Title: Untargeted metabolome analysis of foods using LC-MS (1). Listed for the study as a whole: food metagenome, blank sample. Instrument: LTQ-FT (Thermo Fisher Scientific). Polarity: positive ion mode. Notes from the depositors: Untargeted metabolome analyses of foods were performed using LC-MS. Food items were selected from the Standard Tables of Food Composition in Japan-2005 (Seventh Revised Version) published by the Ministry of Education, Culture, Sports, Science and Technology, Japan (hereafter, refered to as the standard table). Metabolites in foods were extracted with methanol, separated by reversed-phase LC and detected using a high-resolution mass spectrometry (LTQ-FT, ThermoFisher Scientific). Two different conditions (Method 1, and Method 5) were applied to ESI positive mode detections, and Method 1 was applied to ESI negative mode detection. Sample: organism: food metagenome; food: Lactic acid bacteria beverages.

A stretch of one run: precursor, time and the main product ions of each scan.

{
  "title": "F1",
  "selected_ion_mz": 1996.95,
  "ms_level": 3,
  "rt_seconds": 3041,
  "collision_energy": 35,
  "mass": [1874.9194, 1919.3191, 1928.9031, 1938.3816, 1951.9529, 1954.5305, 1957.2375, 1971.0386, 1981.8145, 1984.8608, 1986.3074, 1987.2500, 1990.6365, 1994.3782],
  "i": [25, 25, 14, 37, 18, 100, 40, 41, 24, 14, 19, 42, 13, 30]
}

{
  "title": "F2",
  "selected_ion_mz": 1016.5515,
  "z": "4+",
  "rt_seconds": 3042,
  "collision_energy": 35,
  "mass": [1839.3473, 1842.4865, 1917.8380, 1933.7479, 1947.3210, 1962.2472, 1970.8562, 1971.7157, 1985.5648, 1988.5735, 1989.8328, 1992.4768, 1995.8812, 1998.1302],
  "i": [14, 11, 15, 20, 20, 45, 20, 24, 15, 16, 100, 20, 18, 29]
}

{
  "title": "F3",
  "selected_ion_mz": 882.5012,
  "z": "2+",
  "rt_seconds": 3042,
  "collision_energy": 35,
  "mass": [707.4424, 725.4326, 816.9426, 1039.5959, 1040.6215, 1138.7136, 1307.7444],
  "i": [33, 54, 6, 100, 4, 6, 5]
}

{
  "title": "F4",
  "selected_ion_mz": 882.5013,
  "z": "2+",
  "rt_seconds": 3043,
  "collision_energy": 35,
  "mass": [358.2396, 608.5445, 707.5753, 708.6594, 725.4505, 799.2540, 817.0224, 849.2624, 908.4227, 1039.5746, 1179.7606, 1675.5851],
  "i": [6, 7, 18, 5, 49, 5, 13, 6, 4, 100, 4, 4]
}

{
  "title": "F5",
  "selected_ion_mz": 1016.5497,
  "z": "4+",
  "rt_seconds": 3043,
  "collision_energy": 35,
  "mass": [1870.8132, 1915.7264, 1943.0844, 1948.7590, 1960.1511, 1966.0276, 1969.8997, 1971.4915, 1974.7416, 1985.4537, 1989.4167, 1996.5402, 1998.1920, 1999.1334],
  "i": [14, 29, 29, 23, 31, 25, 14, 16, 29, 65, 22, 82, 100, 18]
}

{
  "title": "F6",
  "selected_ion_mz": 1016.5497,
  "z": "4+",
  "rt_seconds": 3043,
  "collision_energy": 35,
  "mass": [979.4948, 988.3209, 1906.3610, 1928.0790, 1939.2340, 1957.9596, 1964.9479, 1981.8390, 1986.1477, 1987.3524, 1990.6913, 1995.8674, 1998.4850, 1999.3473],
  "i": [72, 30, 21, 47, 88, 26, 37, 36, 100, 23, 63, 17, 35, 52]
}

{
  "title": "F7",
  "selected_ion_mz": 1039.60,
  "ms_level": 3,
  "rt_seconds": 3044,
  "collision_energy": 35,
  "mass": [342.2136, 425.1337, 452.9185, 455.3040, 457.4358, 486.3287, 565.5972, 567.4615, 583.4467, 809.5818, 880.6730, 908.4938, 1021.4843, 1022.6544],
  "i": [8, 11, 18, 13, 10, 11, 9, 17, 100, 23, 20, 100, 14, 7]
}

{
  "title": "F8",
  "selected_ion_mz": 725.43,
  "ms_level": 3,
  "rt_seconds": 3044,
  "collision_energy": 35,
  "mass": [478.4426, 496.3738, 707.4467, 708.5414],
  "i": [4, 9, 100, 10]
}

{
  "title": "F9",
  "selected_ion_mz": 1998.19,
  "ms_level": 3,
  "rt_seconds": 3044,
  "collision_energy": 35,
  "mass": [1917.0049, 1919.6956, 1926.3171, 1930.6379, 1932.8594, 1936.6646, 1944.2234, 1958.5833, 1973.2607, 1980.5234, 1983.0564, 1987.0352, 1988.1267, 1995.4080],
  "i": [13, 18, 9, 10, 14, 14, 32, 11, 12, 100, 9, 31, 36, 12]
}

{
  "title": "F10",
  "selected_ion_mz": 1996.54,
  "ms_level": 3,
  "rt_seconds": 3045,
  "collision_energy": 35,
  "mass": [1849.0847, 1896.3108, 1921.7173, 1929.0173, 1938.5591, 1955.3218, 1963.7102, 1969.9114, 1974.3933, 1976.7693, 1985.1663, 1987.9507, 1990.7690, 1992.5393],
  "i": [23, 25, 65, 20, 20, 15, 12, 20, 15, 39, 10, 14, 100, 20]
}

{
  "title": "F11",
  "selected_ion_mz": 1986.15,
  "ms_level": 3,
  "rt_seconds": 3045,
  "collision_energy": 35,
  "mass": [1870.4282, 1917.0518, 1920.3062, 1924.1194, 1926.2432, 1929.5798, 1941.8362, 1957.3623, 1965.4373, 1966.9858, 1967.9148, 1971.6758, 1972.7900, 1982.6970],
  "i": [17, 32, 38, 11, 27, 33, 31, 11, 54, 27, 14, 100, 17, 17]
}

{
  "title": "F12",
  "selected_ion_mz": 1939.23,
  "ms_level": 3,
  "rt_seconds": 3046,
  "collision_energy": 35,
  "mass": [1715.9998, 1736.1047, 1818.3462, 1885.5061, 1886.6521, 1887.2834, 1896.2727, 1901.1531, 1903.4541, 1906.0354, 1920.0029, 1921.3674, 1924.6951, 1931.2791],
  "i": [9, 12, 21, 13, 33, 36, 100, 9, 9, 17, 32, 13, 9, 9]
}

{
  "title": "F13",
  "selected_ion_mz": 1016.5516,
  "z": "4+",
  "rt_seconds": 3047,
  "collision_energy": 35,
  "mass": [979.4062, 1881.0466, 1899.9261, 1900.6395, 1902.3020, 1906.0559, 1917.4213, 1959.9493, 1962.0026, 1964.8552, 1974.4691, 1976.6656, 1993.6080, 1997.9396],
  "i": [33, 33, 18, 22, 20, 17, 57, 100, 15, 30, 17, 86, 29, 63]
}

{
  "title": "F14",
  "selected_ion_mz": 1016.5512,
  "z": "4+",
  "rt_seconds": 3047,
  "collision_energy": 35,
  "mass": [970.2596, 979.4880, 988.3616, 1003.2124, 1057.6577, 1504.0377, 1937.8749, 1949.7771, 1968.2708, 1977.5712, 1979.9701, 1982.4364, 1987.1106, 1992.7462],
  "i": [10, 38, 12, 15, 9, 10, 17, 13, 11, 36, 100, 11, 15, 13]
}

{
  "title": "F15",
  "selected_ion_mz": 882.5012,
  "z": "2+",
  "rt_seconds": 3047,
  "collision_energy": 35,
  "mass": [431.3523, 707.5262, 725.5263, 807.8553, 816.9597, 842.1709, 952.0015, 1039.1194, 1039.7505, 1179.9924, 1289.7494, 1307.6616],
  "i": [4, 40, 38, 5, 13, 13, 5, 9, 100, 6, 5, 5]
}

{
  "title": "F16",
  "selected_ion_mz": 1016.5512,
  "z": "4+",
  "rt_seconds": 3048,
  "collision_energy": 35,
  "mass": [1895.1122, 1905.7855, 1940.2328, 1945.5139, 1954.6835, 1955.7484, 1959.5808, 1961.6715, 1967.4841, 1974.3593, 1992.8859, 1995.9249, 1997.8715, 1999.7550],
  "i": [72, 75, 24, 32, 50, 20, 100, 45, 65, 46, 31, 23, 23, 76]
}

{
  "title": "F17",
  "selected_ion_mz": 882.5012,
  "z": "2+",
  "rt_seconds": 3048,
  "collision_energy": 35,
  "mass": [707.4902, 725.4736, 816.9185, 1039.6101, 1138.7018],
  "i": [34, 61, 5, 100, 7]
}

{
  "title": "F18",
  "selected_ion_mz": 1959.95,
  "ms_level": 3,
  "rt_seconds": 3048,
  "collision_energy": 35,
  "mass": [1794.1167, 1838.6238, 1875.3799, 1884.5042, 1885.8706, 1893.0571, 1901.5813, 1916.3572, 1919.1125, 1943.2820, 1952.0608, 1953.8069, 1955.4062, 1956.8240],
  "i": [17, 18, 30, 21, 45, 19, 38, 43, 20, 50, 56, 25, 100, 19]
}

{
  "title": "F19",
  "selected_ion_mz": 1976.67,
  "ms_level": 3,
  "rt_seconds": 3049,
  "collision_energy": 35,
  "mass": [1833.0559, 1842.0549, 1913.5667, 1924.6506, 1928.7500, 1934.3484, 1935.6921, 1946.3884, 1953.0120, 1953.8401, 1968.2573, 1972.0537, 1973.6433, 1974.8521],
  "i": [86, 32, 20, 72, 49, 42, 52, 43, 82, 28, 88, 100, 60, 36]
}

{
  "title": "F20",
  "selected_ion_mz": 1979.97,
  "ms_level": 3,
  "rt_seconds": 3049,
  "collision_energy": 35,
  "mass": [1916.4902, 1919.4922, 1935.1692, 1937.2090, 1941.0493, 1951.2449, 1954.0820, 1960.4993, 1967.4045, 1968.1589, 1972.0386, 1973.7312, 1974.7654, 1975.6306],
  "i": [64, 46, 95, 35, 37, 38, 45, 37, 36, 67, 36, 100, 92, 35]
}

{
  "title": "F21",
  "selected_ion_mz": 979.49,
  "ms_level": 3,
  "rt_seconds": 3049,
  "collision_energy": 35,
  "mass": [437.2702, 566.3307, 588.2755, 764.6757],
  "i": [24, 93, 100, 32]
}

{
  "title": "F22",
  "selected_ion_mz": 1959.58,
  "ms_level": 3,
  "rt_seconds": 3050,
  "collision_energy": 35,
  "mass": [1723.6489, 1795.4553, 1886.4338, 1891.4651, 1903.1931, 1919.5242, 1921.0881, 1926.8625, 1929.7637, 1936.0952, 1945.7588, 1952.6697, 1955.7922, 1957.4075],
  "i": [15, 19, 15, 15, 21, 45, 92, 64, 18, 100, 23, 27, 15, 21]
}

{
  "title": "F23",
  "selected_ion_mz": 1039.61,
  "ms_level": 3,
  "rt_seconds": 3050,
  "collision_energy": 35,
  "mass": [425.2016, 453.2363, 455.3874, 457.2139, 472.5228, 565.3669, 566.3212, 583.4351, 636.9118, 809.6022, 880.5100, 890.4390, 908.4102, 1022.8071],
  "i": [7, 16, 37, 7, 6, 8, 16, 100, 6, 28, 35, 13, 95, 9]
}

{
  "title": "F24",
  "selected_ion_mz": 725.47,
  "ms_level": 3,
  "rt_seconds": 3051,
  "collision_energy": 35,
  "mass": [496.4841, 624.5956, 689.5128, 707.5488],
  "i": [4, 4, 7, 100]
}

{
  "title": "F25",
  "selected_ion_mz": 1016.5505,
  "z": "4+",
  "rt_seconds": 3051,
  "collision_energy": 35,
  "mass": [970.3536, 979.6644, 1504.3307, 1900.9764, 1906.9554, 1960.5345, 1978.2152, 1981.6848, 1984.1238, 1987.7516, 1990.4025, 1991.3254, 1994.5798, 1997.9598],
  "i": [22, 82, 20, 36, 100, 40, 34, 26, 31, 21, 22, 38, 64, 39]
}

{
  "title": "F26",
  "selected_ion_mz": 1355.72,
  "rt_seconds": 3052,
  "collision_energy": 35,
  "mass": [583.7771, 728.5836, 782.6214, 829.5437, 935.4388, 1057.7546, 1223.8160, 1266.4033, 1281.4714, 1306.7483, 1315.6455, 1324.6273, 1331.3147, 1337.6752],
  "i": [8, 8, 11, 25, 16, 19, 8, 10, 8, 12, 15, 13, 15, 100]
}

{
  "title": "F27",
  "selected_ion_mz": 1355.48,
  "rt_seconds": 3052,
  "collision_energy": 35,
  "mass": [392.1835, 427.5103, 836.4228, 952.7677, 1054.1664, 1257.5009, 1274.1783, 1279.5248, 1296.1755, 1306.0731, 1326.3115, 1328.3738, 1337.8820, 1340.4537],
  "i": [25, 29, 17, 32, 48, 73, 59, 100, 27, 16, 79, 54, 20, 68]
}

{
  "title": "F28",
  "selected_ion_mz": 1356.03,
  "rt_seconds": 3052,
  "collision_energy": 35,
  "mass": [823.3267, 841.7409, 1035.8467, 1057.4976, 1148.9446, 1167.0972, 1182.8517, 1210.6227, 1247.7798, 1263.4137, 1312.7429, 1325.0784, 1335.7854, 1339.9644],
  "i": [18, 39, 68, 13, 27, 63, 64, 71, 22, 59, 81, 100, 15, 72]
}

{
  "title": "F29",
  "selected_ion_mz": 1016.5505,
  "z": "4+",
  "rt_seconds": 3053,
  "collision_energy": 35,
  "mass": [979.8789, 988.8423, 1003.7354, 1106.5216, 1943.1390, 1948.3859, 1957.9596, 1961.5872, 1967.2301, 1971.7111, 1977.6412, 1979.1537, 1984.9362, 1997.1766],
  "i": [72, 27, 23, 15, 68, 51, 45, 33, 88, 35, 60, 47, 22, 100]
}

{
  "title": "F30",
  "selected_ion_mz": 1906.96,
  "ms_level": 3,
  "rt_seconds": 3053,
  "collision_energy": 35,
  "mass": [983.7255, 1658.4028, 1764.6526, 1821.3411, 1854.7446, 1875.1453, 1877.9565, 1888.9900, 1895.9583, 1896.6804, 1898.6206, 1902.4124, 1903.0916, 1904.2991],
  "i": [26, 10, 14, 74, 23, 23, 48, 15, 100, 59, 67, 18, 55, 28]
}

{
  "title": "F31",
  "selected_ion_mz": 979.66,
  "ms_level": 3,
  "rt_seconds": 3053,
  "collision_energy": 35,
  "mass": [574.5988],
  "i": [100]
}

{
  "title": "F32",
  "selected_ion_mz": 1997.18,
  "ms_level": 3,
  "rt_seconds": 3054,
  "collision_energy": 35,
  "mass": [1890.2019, 1894.7205, 1908.7117, 1920.7395, 1921.4934, 1925.0652, 1933.7131, 1943.0503, 1956.9497, 1961.6948, 1966.1995, 1986.5398, 1992.1709, 1992.8323],
  "i": [30, 34, 42, 56, 68, 65, 35, 46, 40, 81, 65, 30, 100, 44]
}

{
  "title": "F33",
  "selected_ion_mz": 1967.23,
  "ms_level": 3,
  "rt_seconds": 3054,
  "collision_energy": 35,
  "mass": [1803.5234, 1870.3230, 1892.7522, 1916.5938, 1924.2688, 1926.2192, 1927.3545, 1930.2412, 1931.2927, 1932.3479, 1940.0635, 1952.6606, 1954.3877, 1964.1169],
  "i": [16, 20, 17, 14, 70, 74, 16, 22, 46, 51, 98, 30, 100, 23]
}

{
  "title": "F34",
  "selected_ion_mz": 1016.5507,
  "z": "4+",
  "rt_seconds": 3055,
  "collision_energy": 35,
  "mass": [1908.9987, 1939.8733, 1943.0177, 1951.2054, 1958.7092, 1964.1898, 1977.3660, 1987.6414, 1988.5768, 1991.2496, 1991.8728, 1993.7982, 1996.5251, 1998.6814],
  "i": [11, 4, 31, 20, 22, 5, 4, 5, 13, 12, 15, 13, 100, 4]
}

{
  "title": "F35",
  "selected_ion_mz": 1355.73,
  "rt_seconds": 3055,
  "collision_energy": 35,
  "mass": [578.5555, 648.1024, 699.3893, 753.7970, 880.7191, 906.5763, 988.1171, 1057.7291, 1133.2666, 1152.1047, 1175.3032, 1264.8708, 1299.4507, 1332.8788],
  "i": [59, 5, 5, 8, 19, 12, 23, 23, 72, 23, 100, 7, 52, 15]
}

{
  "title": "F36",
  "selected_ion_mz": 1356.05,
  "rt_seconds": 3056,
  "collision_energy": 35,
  "mass": [668.4919, 988.6805, 1034.9819, 1057.6558, 1148.5850, 1228.5657, 1252.7035, 1290.0405, 1305.5575, 1311.7832, 1318.3062, 1337.9834, 1339.6379, 1340.4226],
  "i": [53, 44, 43, 100, 64, 55, 74, 34, 43, 68, 75, 43, 100, 35]
}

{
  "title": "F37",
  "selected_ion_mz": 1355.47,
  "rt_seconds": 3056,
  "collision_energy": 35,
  "mass": [582.3024, 840.2915, 892.3735, 965.5994, 1106.1628, 1117.8545, 1119.1202, 1218.7903, 1256.3518, 1276.6597, 1293.9879, 1327.9354, 1336.5663],
  "i": [13, 19, 12, 83, 84, 14, 99, 18, 62, 11, 98, 100, 33]
}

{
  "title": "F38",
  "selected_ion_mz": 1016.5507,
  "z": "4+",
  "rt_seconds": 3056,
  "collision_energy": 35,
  "mass": [1879.2355, 1909.7621, 1920.8269, 1935.6780, 1936.2872, 1939.2175, 1948.0385, 1960.0524, 1961.5491, 1963.0077, 1968.6154, 1970.5494, 1982.1595, 1997.0123],
  "i": [80, 100, 94, 48, 27, 42, 30, 43, 91, 26, 29, 54, 47, 51]
}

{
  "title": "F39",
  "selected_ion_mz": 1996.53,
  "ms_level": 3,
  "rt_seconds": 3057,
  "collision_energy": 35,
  "mass": [1836.7888, 1857.1809, 1868.6489, 1903.1628, 1923.2009, 1953.6047, 1968.7966, 1970.6140, 1982.9299, 1983.7627, 1984.5916, 1988.2283, 1988.9978, 1992.5730],
  "i": [16, 21, 58, 100, 34, 18, 22, 31, 27, 28, 23, 41, 35, 16]
}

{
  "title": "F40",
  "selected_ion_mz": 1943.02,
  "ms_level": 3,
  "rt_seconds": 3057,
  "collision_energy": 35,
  "mass": [1688.2363, 1789.6567, 1816.8940, 1850.9158, 1874.8713, 1877.0276, 1885.5547, 1886.4976, 1888.8362, 1909.8831, 1923.1682, 1924.6047, 1932.1680, 1939.7725],
  "i": [14, 16, 29, 15, 18, 18, 15, 56, 14, 22, 37, 21, 100, 16]
}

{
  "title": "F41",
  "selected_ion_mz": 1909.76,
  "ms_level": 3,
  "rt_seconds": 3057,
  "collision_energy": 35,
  "mass": [1746.5627, 1812.6941, 1839.9045, 1855.0891, 1857.8062, 1860.5632, 1861.7942, 1866.0984, 1884.7625, 1885.8040, 1889.6633, 1892.1699, 1894.6877, 1904.7432],
  "i": [28, 12, 12, 24, 16, 22, 28, 13, 14, 11, 100, 11, 43, 21]
}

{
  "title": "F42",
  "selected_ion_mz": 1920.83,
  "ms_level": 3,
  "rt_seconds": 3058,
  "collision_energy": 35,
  "mass": [1772.1206, 1785.7913, 1795.1338, 1799.5811, 1846.7532, 1864.4285, 1873.9858, 1877.4946, 1892.5071, 1896.1365, 1905.7659, 1911.9929, 1915.9321, 1918.8450],
  "i": [21, 21, 6, 33, 6, 26, 19, 5, 21, 7, 10, 8, 100, 12]
}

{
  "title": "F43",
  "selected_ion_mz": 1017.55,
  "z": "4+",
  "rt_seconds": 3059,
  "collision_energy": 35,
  "mass": [1504.2129, 1910.2463, 1922.7708, 1961.8793, 1975.1042, 1977.6093, 1980.7653, 1983.2462, 1988.4303, 1989.2260, 1990.7010, 1991.5115, 1996.2279, 1997.0720],
  "i": [6, 6, 12, 12, 6, 16, 10, 5, 9, 61, 14, 5, 16, 100]
}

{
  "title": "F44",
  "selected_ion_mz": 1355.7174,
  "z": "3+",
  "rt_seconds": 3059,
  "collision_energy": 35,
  "mass": [1871.6656, 1925.5726, 1931.0599, 1937.8651, 1947.5243, 1951.6483, 1957.6418, 1958.3351, 1967.6063, 1972.9984, 1975.2672, 1982.7924, 1990.4813, 1996.4989],
  "i": [5, 5, 10, 24, 6, 100, 6, 8, 5, 23, 23, 23, 39, 6]
}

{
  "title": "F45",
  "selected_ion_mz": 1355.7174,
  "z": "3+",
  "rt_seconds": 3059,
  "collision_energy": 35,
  "mass": [1504.2999, 1903.4525, 1922.4603, 1925.7084, 1933.0691, 1937.0265, 1943.0778, 1952.7584, 1954.8464, 1974.9100, 1977.6537, 1986.9401, 1988.3912, 1992.1947],
  "i": [30, 24, 31, 33, 76, 48, 96, 84, 22, 100, 88, 26, 31, 28]
}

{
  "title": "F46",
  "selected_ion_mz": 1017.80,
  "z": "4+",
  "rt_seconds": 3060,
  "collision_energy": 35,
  "mass": [979.9512, 1931.6731, 1943.9064, 1945.7219, 1947.7677, 1950.2952, 1953.3871, 1971.8751, 1978.4738, 1980.0270, 1988.1272, 1992.1873, 1993.7688, 1995.3976],
  "i": [25, 22, 67, 52, 39, 19, 100, 91, 27, 61, 88, 39, 80, 40]
}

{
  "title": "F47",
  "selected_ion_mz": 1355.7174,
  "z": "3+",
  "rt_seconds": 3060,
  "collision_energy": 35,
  "mass": [1889.4021, 1895.2484, 1906.2347, 1922.4070, 1949.1488, 1953.9456, 1957.5105, 1968.3925, 1971.8575, 1975.1310, 1985.4386, 1986.8175, 1994.8478, 1996.1267],
  "i": [6, 5, 9, 5, 6, 6, 11, 20, 100, 6, 5, 5, 10, 9]
}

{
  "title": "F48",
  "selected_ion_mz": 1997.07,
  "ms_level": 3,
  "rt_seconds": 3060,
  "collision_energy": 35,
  "mass": [1922.5720, 1930.0540, 1934.1794, 1960.1555, 1964.6489, 1968.7666, 1969.4402, 1972.7649, 1974.3269, 1976.1389, 1983.2278, 1988.6458, 1989.5066, 1994.8967],
  "i": [32, 26, 14, 28, 49, 56, 21, 14, 34, 100, 78, 20, 66, 44]
}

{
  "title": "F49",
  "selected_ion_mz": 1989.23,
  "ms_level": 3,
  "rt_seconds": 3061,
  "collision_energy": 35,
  "mass": [1900.4316, 1912.8713, 1933.1404, 1944.0002, 1952.2690, 1957.6604, 1963.7883, 1966.4163, 1972.8481, 1973.9192, 1976.3806, 1977.1147, 1980.0359, 1984.6128],
  "i": [19, 8, 41, 20, 10, 19, 10, 33, 9, 10, 11, 32, 7, 100]
}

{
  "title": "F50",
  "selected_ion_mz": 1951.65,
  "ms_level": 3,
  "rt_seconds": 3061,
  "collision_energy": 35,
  "mass": [1539.3484, 1833.7041, 1845.3064, 1880.0291, 1882.8833, 1887.2327, 1911.3896, 1932.0483, 1938.3335, 1945.9146, 1946.5806, 1949.4399],
  "i": [5, 4, 5, 5, 4, 6, 7, 100, 17, 8, 12, 6]
}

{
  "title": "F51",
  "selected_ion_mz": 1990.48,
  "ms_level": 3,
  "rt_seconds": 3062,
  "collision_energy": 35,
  "mass": [1878.8999, 1887.5344, 1898.7312, 1909.4431, 1914.7449, 1933.1223, 1941.1475, 1952.7913, 1957.4106, 1962.8110, 1967.4717, 1968.9548, 1976.2844, 1986.6970],
  "i": [34, 43, 39, 100, 48, 49, 23, 23, 19, 38, 26, 76, 44, 20]
}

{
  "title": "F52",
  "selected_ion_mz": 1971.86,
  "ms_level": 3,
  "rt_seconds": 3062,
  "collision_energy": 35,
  "mass": [1787.2522, 1851.0244, 1882.1279, 1911.4851, 1920.3682, 1923.9331, 1929.6167, 1933.0574, 1940.5474, 1942.9324, 1956.5942, 1959.9819, 1965.0188, 1967.0217],
  "i": [16, 15, 22, 33, 12, 33, 23, 71, 100, 23, 16, 21, 19, 63]
}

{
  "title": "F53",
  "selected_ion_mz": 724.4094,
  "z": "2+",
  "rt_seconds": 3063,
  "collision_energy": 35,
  "mass": [364.3573, 551.3326, 574.3524, 635.9297, 641.0176, 650.1867, 664.3542, 784.5748, 874.4556, 875.4238, 897.6314, 1025.7052, 1026.7236, 1112.8650],
  "i": [11, 15, 82, 11, 50, 91, 13, 24, 100, 26, 42, 37, 20, 26]
}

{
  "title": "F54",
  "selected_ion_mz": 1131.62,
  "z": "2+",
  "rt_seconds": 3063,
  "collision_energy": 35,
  "mass": [1460.2964, 1525.9778, 1895.1145, 1933.6517, 1935.9127, 1950.3107, 1965.1095, 1966.8737, 1971.0782, 1972.8180, 1983.9655, 1988.3666, 1990.0681, 1999.4192],
  "i": [7, 16, 6, 7, 33, 16, 10, 6, 34, 7, 43, 8, 6, 100]
}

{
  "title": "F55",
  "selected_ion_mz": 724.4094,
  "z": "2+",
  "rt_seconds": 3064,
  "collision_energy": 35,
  "mass": [551.1990, 574.3851, 575.4445, 635.8816, 641.0594, 650.1531, 784.6454, 874.4724, 875.4731, 897.5894, 898.6530, 1025.6321, 1026.7009, 1112.6881],
  "i": [16, 80, 16, 16, 56, 89, 22, 100, 37, 41, 16, 47, 20, 27]
}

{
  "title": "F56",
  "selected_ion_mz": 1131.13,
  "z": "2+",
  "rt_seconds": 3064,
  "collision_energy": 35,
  "mass": [1459.2632, 1460.0286, 1525.0770, 1525.9019, 1886.5221, 1908.6976, 1938.4030, 1960.5125, 1970.0870, 1976.8463, 1983.5079, 1986.8492, 1997.4579, 1998.3158],
  "i": [45, 34, 91, 25, 28, 23, 34, 36, 38, 34, 78, 20, 17, 100]
}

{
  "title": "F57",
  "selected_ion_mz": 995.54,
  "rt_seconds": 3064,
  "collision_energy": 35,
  "mass": [743.4245, 744.4504, 831.0380, 849.5490, 850.1906, 870.8242, 884.0836, 893.3008, 903.8601, 923.5530, 940.9656, 945.7026, 957.3534, 977.6282],
  "i": [100, 20, 27, 71, 16, 16, 53, 65, 16, 23, 18, 29, 26, 28]
}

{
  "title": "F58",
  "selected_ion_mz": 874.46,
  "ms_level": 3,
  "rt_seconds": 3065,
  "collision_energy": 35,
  "mass": [466.1695, 470.3555, 511.5091, 521.3901, 534.2955, 539.3691, 551.3414, 579.0695, 593.3914, 679.6159, 697.6201, 707.5258, 725.5007, 856.6532],
  "i": [36, 21, 34, 46, 19, 19, 51, 42, 17, 21, 21, 100, 88, 47]
}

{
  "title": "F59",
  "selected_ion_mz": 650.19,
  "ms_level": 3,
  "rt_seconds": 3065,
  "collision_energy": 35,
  "mass": [488.9469, 513.4396, 514.9604, 528.2922, 529.3394, 543.4097, 545.2314, 571.9170, 574.3846, 579.7352, 584.2601, 593.4047, 632.8870, 636.0224],
  "i": [20, 20, 15, 27, 72, 13, 19, 22, 35, 16, 20, 94, 27, 100]
}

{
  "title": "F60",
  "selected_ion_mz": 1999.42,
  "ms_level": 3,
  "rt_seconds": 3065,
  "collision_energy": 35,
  "mass": [1908.6467, 1912.8030, 1916.9529, 1934.2517, 1942.0957, 1947.0315, 1960.8005, 1964.7930, 1967.5679, 1968.7681, 1978.5056, 1990.2483, 1992.8289, 1997.5464],
  "i": [25, 18, 11, 18, 13, 100, 13, 12, 18, 31, 55, 14, 10, 17]
}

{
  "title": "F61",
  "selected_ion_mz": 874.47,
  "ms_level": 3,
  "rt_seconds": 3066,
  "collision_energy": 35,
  "mass": [452.4005, 466.2562, 515.3512, 521.2559, 539.4858, 551.1599, 562.1874, 579.3043, 697.2249, 706.7635, 707.4305, 708.3718, 725.4882, 856.6318],
  "i": [85, 60, 20, 18, 52, 18, 19, 45, 18, 24, 100, 27, 90, 45]
}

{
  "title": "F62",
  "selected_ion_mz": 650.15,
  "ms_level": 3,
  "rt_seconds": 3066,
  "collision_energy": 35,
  "mass": [324.1582, 453.4803, 489.0457, 529.9278, 539.6495, 545.0967, 557.0809, 562.0350, 572.6071, 593.4399, 632.3720, 636.0500, 636.9816, 640.9861],
  "i": [10, 9, 19, 14, 10, 27, 11, 9, 20, 85, 49, 100, 11, 14]
}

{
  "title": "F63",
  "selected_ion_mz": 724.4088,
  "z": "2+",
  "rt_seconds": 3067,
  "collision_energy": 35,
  "mass": [551.2894, 574.4675, 627.1446, 636.0305, 641.1199, 649.8808, 650.5525, 664.2827, 784.5623, 874.4350, 875.5815, 897.6777, 1025.6576, 1112.6418],
  "i": [22, 86, 17, 30, 45, 85, 25, 20, 20, 100, 23, 42, 63, 21]
}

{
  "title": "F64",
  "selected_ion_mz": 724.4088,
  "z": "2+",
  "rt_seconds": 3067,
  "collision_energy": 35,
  "mass": [551.1640, 574.4049, 575.4205, 635.8954, 641.1055, 650.0930, 784.4896, 874.4921, 875.4548, 897.6477, 898.6785, 1025.6926, 1026.7861, 1112.8247],
  "i": [16, 72, 14, 23, 54, 100, 17, 80, 26, 26, 15, 35, 18, 24]
}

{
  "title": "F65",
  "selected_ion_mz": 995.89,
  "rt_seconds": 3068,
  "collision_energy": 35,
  "mass": [521.2089, 653.3456, 743.4968, 744.5608, 830.5724, 835.8792, 842.9529, 849.6832, 850.6581, 884.5038, 893.3716, 953.6434, 960.4387, 977.7887],
  "i": [19, 48, 100, 38, 27, 26, 90, 93, 24, 31, 68, 37, 86, 38]
}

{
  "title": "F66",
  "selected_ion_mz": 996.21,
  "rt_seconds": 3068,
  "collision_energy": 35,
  "mass": [635.4924, 653.3184, 743.3322, 744.3813, 785.6799, 831.3409, 842.9980, 850.0546, 893.4869, 953.6248, 958.1643, 960.5391, 961.3530, 974.7563],
  "i": [16, 81, 32, 26, 15, 14, 56, 50, 18, 25, 29, 100, 18, 33]
}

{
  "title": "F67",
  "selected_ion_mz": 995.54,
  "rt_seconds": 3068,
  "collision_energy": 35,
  "mass": [673.2278, 743.5026, 744.4142, 781.2509, 849.5735, 850.3801, 884.0691, 888.3916, 893.4581, 953.4841, 954.4418, 958.0175, 974.2207, 977.4592],
  "i": [26, 100, 62, 19, 57, 54, 28, 30, 83, 31, 17, 28, 49, 28]
}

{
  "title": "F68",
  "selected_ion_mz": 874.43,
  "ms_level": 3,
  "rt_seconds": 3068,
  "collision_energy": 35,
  "mass": [452.0677, 466.1589, 511.7328, 579.2885, 596.9813, 664.3901, 679.4791, 690.4932, 707.4382, 708.3250, 725.4716, 838.3719, 839.6364, 856.7135],
  "i": [37, 60, 18, 83, 14, 31, 28, 25, 100, 17, 62, 24, 26, 38]
}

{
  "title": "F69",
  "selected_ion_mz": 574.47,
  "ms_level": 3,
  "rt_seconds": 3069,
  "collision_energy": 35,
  "mass": [251.2140, 324.0756, 329.0967, 341.2751, 364.3441, 374.2227, 392.2567, 432.1025, 436.9814, 461.3271, 505.2772, 546.4233, 547.3613, 556.5347],
  "i": [16, 5, 6, 16, 25, 13, 5, 27, 9, 38, 21, 100, 9, 48]
}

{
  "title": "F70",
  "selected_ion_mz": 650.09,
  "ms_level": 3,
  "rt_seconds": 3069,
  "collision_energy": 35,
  "mass": [488.5318, 515.4354, 544.9301, 548.1380, 579.4222, 584.3039, 585.9130, 586.7919, 593.6760, 595.0048, 632.3932, 635.8895, 636.5703, 641.8774],
  "i": [7, 7, 20, 7, 11, 6, 11, 5, 100, 4, 10, 77, 15, 11]
}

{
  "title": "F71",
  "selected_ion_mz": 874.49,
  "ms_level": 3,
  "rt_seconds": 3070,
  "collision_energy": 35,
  "mass": [341.3565, 352.6035, 452.2222, 466.1286, 539.2837, 551.4570, 595.1743, 656.2635, 663.9564, 697.5469, 707.3749, 725.4212, 781.7593, 856.6296],
  "i": [15, 20, 16, 15, 39, 11, 17, 11, 12, 20, 100, 74, 16, 12]
}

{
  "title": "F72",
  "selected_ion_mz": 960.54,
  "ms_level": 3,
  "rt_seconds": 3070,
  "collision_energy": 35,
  "mass": [340.2704, 420.4083, 490.1555, 518.6423, 553.4708, 648.7690, 653.5469, 658.0109, 745.5657, 897.2805, 943.2870],
  "i": [17, 20, 8, 8, 19, 93, 9, 8, 100, 60, 35]
}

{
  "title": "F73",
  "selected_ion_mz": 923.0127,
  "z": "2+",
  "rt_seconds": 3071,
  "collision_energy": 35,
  "mass": [437.1166, 550.2834, 704.9868, 742.4683, 803.1535, 808.0192, 864.4507, 1042.6096, 1103.4655, 1178.6919, 1238.6648, 1295.7587, 1404.7644, 1614.8839],
  "i": [4, 10, 19, 5, 24, 39, 100, 15, 12, 8, 5, 12, 36, 26]
}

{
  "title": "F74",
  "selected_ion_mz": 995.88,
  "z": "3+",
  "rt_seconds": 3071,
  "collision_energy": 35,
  "mass": [743.5002, 744.4694, 842.9630, 850.2168, 893.2599, 1166.4443, 1246.6405, 1247.7319, 1300.7627, 1927.1482, 1967.6931, 1971.6447, 1976.3273, 1989.4781],
  "i": [26, 15, 19, 16, 31, 17, 38, 19, 15, 100, 36, 18, 76, 55]
}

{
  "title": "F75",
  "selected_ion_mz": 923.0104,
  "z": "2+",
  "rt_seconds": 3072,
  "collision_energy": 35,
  "mass": [705.1220, 803.1089, 807.8705, 864.3484, 904.2234, 937.5723, 1042.4578, 1103.7286, 1178.7861, 1220.8723, 1295.9857, 1404.8293, 1614.9144, 1805.5800],
  "i": [25, 20, 23, 100, 13, 7, 8, 7, 8, 9, 16, 29, 40, 16]
}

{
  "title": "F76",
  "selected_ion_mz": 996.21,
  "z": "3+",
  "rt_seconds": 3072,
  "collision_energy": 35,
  "mass": [653.3116, 743.4609, 843.1429, 849.8610, 893.5593, 960.6528, 1166.6995, 1246.7092, 1247.6299, 1300.7035, 1858.7950, 1974.7338, 1986.6316, 1992.8090],
  "i": [33, 35, 69, 41, 33, 100, 33, 32, 71, 46, 33, 32, 45, 70]
}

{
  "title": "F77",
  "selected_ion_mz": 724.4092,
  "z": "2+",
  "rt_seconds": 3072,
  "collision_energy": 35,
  "mass": [551.3525, 574.4532, 627.1698, 636.0282, 641.1265, 649.9288, 650.5573, 784.5071, 874.4455, 875.5334, 897.6011, 1025.7324, 1026.7617, 1112.6777],
  "i": [19, 66, 15, 28, 62, 73, 19, 25, 100, 21, 40, 54, 20, 31]
}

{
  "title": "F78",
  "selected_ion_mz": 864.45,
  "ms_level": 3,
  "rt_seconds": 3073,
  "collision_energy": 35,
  "mass": [338.3339, 437.1976, 550.2845, 590.0069, 607.3554, 637.3860, 744.5790, 745.7599, 751.5505, 793.4960, 803.5021, 807.7845, 812.7867, 850.5867],
  "i": [17, 42, 100, 38, 39, 21, 80, 17, 30, 14, 33, 85, 23, 36]
}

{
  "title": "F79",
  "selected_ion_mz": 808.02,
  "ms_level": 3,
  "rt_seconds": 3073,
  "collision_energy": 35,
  "mass": [344.3484, 409.2443, 437.1169, 448.4157, 550.1818, 591.4459, 607.2726, 687.9061, 688.5731, 766.6656, 775.3122, 784.8495, 794.3768],
  "i": [11, 15, 22, 12, 100, 12, 7, 71, 25, 24, 8, 5, 35]
}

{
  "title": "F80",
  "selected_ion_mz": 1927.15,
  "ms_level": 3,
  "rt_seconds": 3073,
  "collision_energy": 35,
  "mass": [1828.3660, 1869.1479, 1874.3796, 1881.4255, 1900.6907, 1906.8936, 1907.5930, 1908.4492, 1910.3235, 1916.7732, 1917.9602, 1918.6121, 1920.9915, 1921.6736],
  "i": [10, 23, 25, 15, 24, 21, 20, 11, 100, 12, 10, 38, 18, 20]
}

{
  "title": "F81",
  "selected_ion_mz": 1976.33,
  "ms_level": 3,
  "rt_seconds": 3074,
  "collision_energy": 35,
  "mass": [1863.7341, 1918.5088, 1924.6833, 1930.7026, 1933.2009, 1935.1584, 1941.9109, 1943.0122, 1947.6968, 1950.3376, 1951.6465, 1965.4128, 1966.7209, 1973.7927],
  "i": [14, 29, 15, 17, 7, 11, 14, 49, 22, 13, 13, 100, 17, 21]
}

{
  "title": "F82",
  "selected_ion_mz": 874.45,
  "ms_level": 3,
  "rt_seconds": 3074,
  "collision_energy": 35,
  "mass": [352.9031, 451.9859, 452.6376, 465.9883, 469.3118, 521.4859, 539.4130, 577.6322, 579.1639, 595.4521, 697.5199, 707.5374, 725.3945, 856.4085],
  "i": [19, 27, 29, 59, 19, 41, 35, 34, 26, 18, 27, 88, 100, 35]
}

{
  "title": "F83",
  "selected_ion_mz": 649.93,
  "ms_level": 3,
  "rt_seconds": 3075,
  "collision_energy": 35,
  "mass": [220.0693, 251.1578, 488.8355, 549.3147, 556.9394, 579.1448, 593.6710, 632.4251, 635.9993, 637.4986],
  "i": [12, 20, 10, 36, 26, 8, 100, 14, 26, 7]
}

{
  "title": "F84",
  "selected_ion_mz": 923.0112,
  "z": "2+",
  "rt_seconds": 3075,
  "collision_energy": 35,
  "mass": [550.2711, 704.9581, 742.4959, 803.1066, 807.9218, 864.4501, 1042.6045, 1065.6869, 1103.6659, 1178.6892, 1238.7755, 1295.8077, 1404.7896, 1614.8473],
  "i": [14, 25, 9, 19, 45, 100, 17, 6, 14, 7, 10, 17, 33, 41]
}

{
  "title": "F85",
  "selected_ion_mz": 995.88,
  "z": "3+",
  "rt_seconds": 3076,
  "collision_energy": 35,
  "mass": [843.0104, 960.5116, 1923.6373, 1934.8728, 1937.7058, 1955.0607, 1957.7742, 1965.6840, 1977.6154, 1986.6483, 1990.1720, 1991.9470, 1996.8494, 1998.1047],
  "i": [16, 12, 12, 11, 19, 68, 20, 38, 12, 100, 27, 21, 21, 16]
}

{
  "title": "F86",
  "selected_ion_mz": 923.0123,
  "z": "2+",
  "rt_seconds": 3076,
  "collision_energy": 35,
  "mass": [550.0297, 607.1377, 705.0429, 808.0988, 864.4515, 880.2087, 896.8319, 906.7187, 1127.8776, 1178.5931, 1404.7162, 1614.9017, 1762.3160, 1785.8650],
  "i": [18, 15, 28, 34, 100, 11, 17, 20, 11, 20, 46, 26, 14, 11]
}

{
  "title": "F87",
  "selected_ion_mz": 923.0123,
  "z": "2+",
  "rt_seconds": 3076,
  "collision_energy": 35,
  "mass": [550.3237, 705.1930, 742.5647, 803.4147, 808.1292, 864.7239, 1042.7078, 1103.5870, 1295.8362, 1296.8372, 1404.7090, 1405.7356, 1614.8292, 1616.0013],
  "i": [8, 27, 9, 19, 37, 100, 8, 9, 11, 9, 19, 21, 14, 23]
}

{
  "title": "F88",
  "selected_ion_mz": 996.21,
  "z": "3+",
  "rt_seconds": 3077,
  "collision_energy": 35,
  "mass": [653.4063, 842.8647, 960.5966, 1032.5222, 1113.9547, 1166.7445, 1300.6829, 1934.3440, 1937.7043, 1960.0846, 1977.7164, 1986.9799, 1993.5819, 1995.8510],
  "i": [13, 18, 25, 14, 10, 12, 15, 19, 27, 8, 7, 69, 100, 11]
}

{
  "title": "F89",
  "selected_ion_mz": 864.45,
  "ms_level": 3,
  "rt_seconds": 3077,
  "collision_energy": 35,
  "mass": [409.0450, 437.2539, 532.2409, 549.8279, 550.4377, 561.5644, 607.4859, 637.2059, 646.5910, 744.5105, 751.5493, 803.4728, 807.9273, 813.7017],
  "i": [9, 10, 11, 8, 22, 12, 19, 8, 31, 30, 18, 12, 100, 7]
}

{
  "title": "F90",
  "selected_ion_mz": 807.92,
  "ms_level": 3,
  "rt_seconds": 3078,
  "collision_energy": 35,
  "mass": [390.9756, 437.3665, 512.5919, 548.2883, 550.5159, 589.9427, 607.2310, 688.0250, 714.4752, 751.4781, 766.6411, 784.5657, 793.9141, 794.5928],
  "i": [37, 52, 72, 68, 60, 61, 100, 50, 68, 85, 25, 77, 62, 17]
}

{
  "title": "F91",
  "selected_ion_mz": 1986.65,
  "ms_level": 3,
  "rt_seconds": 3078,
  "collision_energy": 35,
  "mass": [1880.8716, 1903.6460, 1933.4915, 1934.3984, 1948.2000, 1958.0933, 1958.9368, 1960.1150, 1963.8115, 1968.1609, 1970.7498, 1978.0620, 1981.0486],
  "i": [5, 5, 6, 7, 9, 22, 5, 14, 6, 81, 14, 100, 6]
}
